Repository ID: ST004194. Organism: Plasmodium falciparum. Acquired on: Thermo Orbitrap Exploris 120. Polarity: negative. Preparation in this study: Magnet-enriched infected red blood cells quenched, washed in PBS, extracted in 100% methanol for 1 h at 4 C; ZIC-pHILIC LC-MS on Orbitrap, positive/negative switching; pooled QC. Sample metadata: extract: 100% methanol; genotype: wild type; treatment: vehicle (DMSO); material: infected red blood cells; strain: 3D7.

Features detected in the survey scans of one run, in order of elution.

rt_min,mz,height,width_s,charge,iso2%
7.17,172.958,9.8e4,52,-,-
7.17,844.558,8.7e4,87,-,-
7.20,194.906,2.9e5,5,-,-
7.20,795.434,1.8e5,5,-,-
7.20,673.367,9.5e4,16,-,-
7.20,548.321,7.1e4,102,-,-
7.20,571.270,6.9e4,9,-,-
7.23,359.125,3.1e5,18,1,-
7.23,206.047,1.5e5,54,-,-
7.24,412.220,2.2e5,17,1,-
7.24,130.051,1.3e5,27,-,-
7.24,372.189,7.6e4,23,-,-
7.30,164.035,1.6e5,88,-,-
7.33,134.047,7.8e4,14,-,-
7.35,170.997,1.4e5,81,-,-
7.35,166.984,7.5e4,89,-,-
7.36,377.142,2.8e5,69,-,-
7.39,393.201,9.5e4,15,-,-
7.41,190.037,1.6e5,20,-,-
7.41,167.058,1.1e5,92,-,-
7.41,626.271,9.6e4,28,-,-
7.41,355.098,9.5e4,33,-,-
7.43,185.106,1.2e5,17,-,-
7.44,649.411,7.3e4,21,1,-
7.46,173.093,1.5e5,20,-,-
7.47,96.970,1.8e5,89,-,-
7.47,253.131,1.1e5,27,-,-
7.47,695.508,8.7e4,20,-,-
7.47,616.339,8.1e4,14,-,-
7.47,273.053,7.5e4,22,-,-
7.49,719.402,6.6e5,17,1,-
7.49,789.481,2.2e5,13,1,-
7.49,497.218,6.3e4,14,-,-
7.50,945.570,1.7e5,11,1,-
7.50,114.936,7.1e4,33,-,-
7.52,110.976,2.7e5,14,-,-
7.52,341.183,2.3e5,18,1,-
7.53,292.140,1.4e5,22,-,-
7.53,289.048,8.7e4,13,-,-
7.55,478.153,1.8e5,15,1,-
7.55,107.934,1.2e5,104,-,-
7.55,639.292,6.5e4,15,-,-
7.56,929.576,2.0e5,27,1,20
7.56,328.045,1.5e5,16,-,-
7.56,426.135,1.1e5,8,-,-
7.56,623.297,6.8e4,25,-,-
7.56,683.257,6.4e4,14,-,-
7.56,548.235,6.3e4,17,-,-
7.58,268.069,4.4e5,33,1,-
7.58,253.086,1.3e5,83,-,-
7.58,527.146,9.2e4,13,-,-
7.58,160.061,8.1e4,19,-,-
7.59,659.267,8.7e4,11,-,-
7.61,275.047,8.9e4,18,-,-
7.62,269.061,2.3e5,30,-,-
7.62,337.017,2.2e5,4,-,-
7.62,462.158,2.0e5,22,-,-
7.62,411.056,1.2e5,11,-,-
7.62,579.282,1.1e5,11,-,-
7.62,99.009,6.8e4,19,-,-
7.64,259.073,5.5e5,18,1,-
7.64,704.411,3.4e5,29,-,-
7.64,610.321,2.4e5,34,-,-
7.64,511.151,1.4e5,13,-,-
7.64,547.733,1.1e5,15,-,-
7.64,708.260,9.7e4,15,1,-
7.64,524.177,6.7e4,20,-,-
7.65,917.602,3.2e5,26,-,-
7.65,203.834,9.7e4,40,-,-
7.65,692.437,9.1e4,10,-,-
7.65,897.366,6.9e4,10,-,-
7.67,217.083,1.9e5,29,-,-
7.67,667.262,1.1e5,19,-,-
7.67,505.164,9.0e4,9,-,-
7.67,544.175,8.3e4,27,-,-
7.67,101.734,8.2e4,20,-,-
7.69,115.004,7.0e4,32,-,-
7.69,95.980,6.9e4,18,-,-
7.70,703.407,8.3e5,32,-,-
7.70,326.024,9.0e4,6,-,-
7.70,727.268,8.1e4,15,-,-
7.72,515.283,1.4e5,16,1,-
7.72,620.272,1.2e5,29,-,-
7.72,499.168,1.0e5,15,-,-
7.72,655.288,8.4e4,14,-,-
7.73,76.604,7.2e5,14,-,-
7.73,530.239,2.7e5,16,1,-
7.73,735.272,2.7e5,21,1,-
7.73,513.146,1.8e5,20,-,-
7.73,689.389,1.1e5,22,-,-
7.73,918.602,1.0e5,31,-,-
7.73,965.367,8.6e4,14,-,-
7.73,313.078,7.4e4,107,-,-
7.75,335.068,2.9e5,25,-,-
7.75,686.278,1.7e5,17,-,-
7.75,637.349,1.3e5,23,-,-
7.75,377.135,8.0e4,14,-,-
7.76,481.161,5.4e5,12,-,-
7.76,531.275,2.1e5,18,-,-
7.76,498.176,1.6e5,21,-,-
7.76,423.093,8.9e4,24,-,-
7.76,259.130,7.4e4,18,-,-
7.76,72.588,6.5e4,16,-,-
7.78,455.182,4.5e5,17,-,-
7.78,416.187,2.4e5,54,-,-
7.78,185.106,1.1e5,10,-,-
7.78,464.263,9.5e4,24,-,-
7.78,129.019,7.5e4,18,-,-
7.79,609.318,8.3e5,36,-,-
7.79,924.377,2.3e5,16,1,-
7.79,529.299,9.3e4,27,-,-
7.81,482.165,8.9e4,9,-,-
7.82,456.185,1.0e5,10,-,-
7.82,147.045,9.7e4,11,-,-
7.82,532.278,7.4e4,21,-,-
7.82,555.224,7.0e4,15,-,-
7.82,317.126,6.6e4,16,-,-
7.84,76.604,8.0e5,6,-,-
7.84,337.017,4.1e5,4,-,-
7.84,689.467,1.3e5,15,-,-
7.84,227.961,1.1e5,4,-,-
7.87,692.437,1.1e5,8,-,-
7.87,233.155,6.5e4,15,-,-
7.88,184.061,7.0e4,48,-,-
7.88,357.089,6.6e4,13,-,-
7.90,89.021,1.1e5,3,-,-
7.90,205.909,1.0e5,15,-,-
7.91,237.114,1.3e5,6,-,-
7.91,213.186,9.6e4,15,-,-
7.91,149.987,7.7e4,7,-,-
7.93,313.078,6.9e4,6,-,-
7.94,285.271,1.1e5,6,-,-
7.94,207.906,7.7e4,6,-,-
7.96,535.291,3.4e5,18,-,-
7.96,89.023,3.3e5,4,-,-
7.96,417.199,6.9e4,6,-,-
7.96,371.066,6.4e4,39,-,-
7.97,247.093,2.7e5,18,-,-
7.97,74.025,1.2e5,25,-,-
7.97,199.145,1.1e5,8,-,-
7.97,237.068,9.7e4,7,-,-
7.97,111.020,8.2e4,9,-,-
7.97,199.134,6.9e4,31,-,-
7.97,185.155,6.9e4,14,-,-
7.99,373.130,4.3e5,12,-,-
7.99,191.020,1.3e5,28,-,-
7.99,237.050,1.2e5,7,-,-
7.99,89.032,6.5e4,10,-,-
8.00,221.012,1.6e5,8,-,-
8.00,536.294,1.5e5,10,-,-
8.00,128.038,1.4e5,11,-,-
8.00,136.028,6.3e4,7,-,-
8.02,186.045,6.2e5,12,-,-
8.02,237.054,1.3e5,8,-,-
8.04,96.009,1.4e5,12,-,-
8.04,374.133,7.8e4,7,-,-
8.04,110.025,6.8e4,6,-,-
8.05,99.009,7.9e4,4,-,-
8.07,103.999,1.6e5,17,-,-
8.07,537.287,1.3e5,19,-,-
8.07,165.019,8.7e4,7,-,-
8.08,89.030,6.9e4,8,-,-
8.10,123.902,4.9e5,45,-,-
8.10,82.954,2.1e5,15,-,-
8.10,237.026,1.3e5,6,-,-
8.10,89.028,1.1e5,15,-,-
8.10,497.229,8.8e4,16,-,-
8.11,89.023,3.6e5,9,-,-
8.11,438.236,1.4e5,25,-,-
8.11,89.029,1.0e5,14,-,-
8.13,237.062,2.3e5,8,-,-
8.14,123.902,6.3e5,33,-,-
8.14,239.098,3.8e5,8,-,-
8.14,691.423,3.3e5,6,-,-
8.14,237.134,1.7e5,13,-,-
8.14,257.078,1.1e5,9,-,-
8.16,125.899,1.2e5,34,-,-
8.17,690.404,6.5e4,5,-,-
8.19,953.386,5.3e5,32,-,-
8.19,216.968,1.8e5,17,-,-
8.19,118.798,8.3e4,5,-,-
8.20,237.072,6.5e5,7,-,-
8.20,366.134,2.0e5,13,-,-
8.20,129.032,1.5e5,23,-,-
8.20,692.439,1.2e5,5,-,-
8.22,91.030,1.6e5,13,-,-
8.23,515.328,1.5e5,6,-,-
8.25,131.091,6.7e5,12,-,-
8.25,91.040,4.3e5,14,-,-
8.25,237.115,3.1e5,23,-,-
8.26,237.124,3.3e5,8,-,-
8.26,87.045,1.7e5,27,-,-
8.26,105.936,9.3e4,5,-,-
8.28,954.388,2.5e5,30,-,-
8.28,129.092,1.2e5,15,-,-
8.29,479.192,2.3e5,24,-,-
8.29,93.021,9.2e4,23,-,-
8.31,237.108,6.2e5,20,-,-
8.31,475.208,4.0e5,20,-,-
8.31,300.095,2.0e5,24,-,-
